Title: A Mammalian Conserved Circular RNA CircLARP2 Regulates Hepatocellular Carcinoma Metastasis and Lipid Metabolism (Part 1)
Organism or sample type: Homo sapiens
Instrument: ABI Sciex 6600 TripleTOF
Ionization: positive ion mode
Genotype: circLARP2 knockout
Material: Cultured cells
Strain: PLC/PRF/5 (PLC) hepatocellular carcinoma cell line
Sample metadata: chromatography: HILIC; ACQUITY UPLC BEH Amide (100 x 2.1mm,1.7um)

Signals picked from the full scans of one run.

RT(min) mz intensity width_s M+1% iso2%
1.75 396.3438 1.2e7 7 26 -
1.75 644.4927 2.9e6 10 40 -
1.75 580.3599 1.6e6 11 31 -
1.76 312.3252 5.9e6 7 18 -
1.78 427.2444 4.4e6 8 25 -
1.78 466.3859 1.9e6 11 - -
1.79 407.2781 1.9e7 8 28 4
1.79 445.2341 1.4e7 9 27 -
1.79 450.3204 1.3e7 8 22 -
1.79 444.4037 8.7e6 9 30 -
1.79 424.3044 4.3e6 7 31 -
1.79 600.4666 2.7e6 12 - -
1.79 556.4405 2.6e6 12 - -
1.79 495.2564 2.6e6 8 - -
1.79 284.3304 2.6e6 7 - -
1.79 835.5309 2.6e6 5 43 -
1.79 422.2890 1.8e6 7 - -
1.81 398.2614 5.0e6 8 21 -
1.81 512.4147 2.5e6 10 36 -
1.81 209.0802 2.1e6 17 - -
1.81 508.3986 1.9e6 5 33 -
1.84 480.3671 2.9e6 9 30 -
1.86 558.3777 4.9e6 8 38 -
1.86 524.3340 1.8e6 8 - -
1.87 518.3206 9.6e6 7 27 -
1.87 913.5412 2.2e6 8 49 -
1.89 286.3096 1.1e7 7 24 -
1.89 302.3045 7.1e6 7 21 -
1.89 529.3261 4.7e6 8 - -
1.89 337.2001 4.1e6 9 24 -
1.89 342.3724 2.9e6 9 29 -
1.89 746.5605 2.3e6 8 41 -
1.89 468.3886 2.1e6 6 27 -
1.89 573.3902 1.9e6 8 - -
1.89 300.3252 1.7e6 7 - -
1.90 422.3591 4.1e6 7 28 -
1.90 338.3409 3.0e6 10 22 -
1.90 284.2940 2.4e6 8 21 -
1.90 408.3227 2.3e6 10 34 -
1.95 550.3489 4.4e6 9 29 -
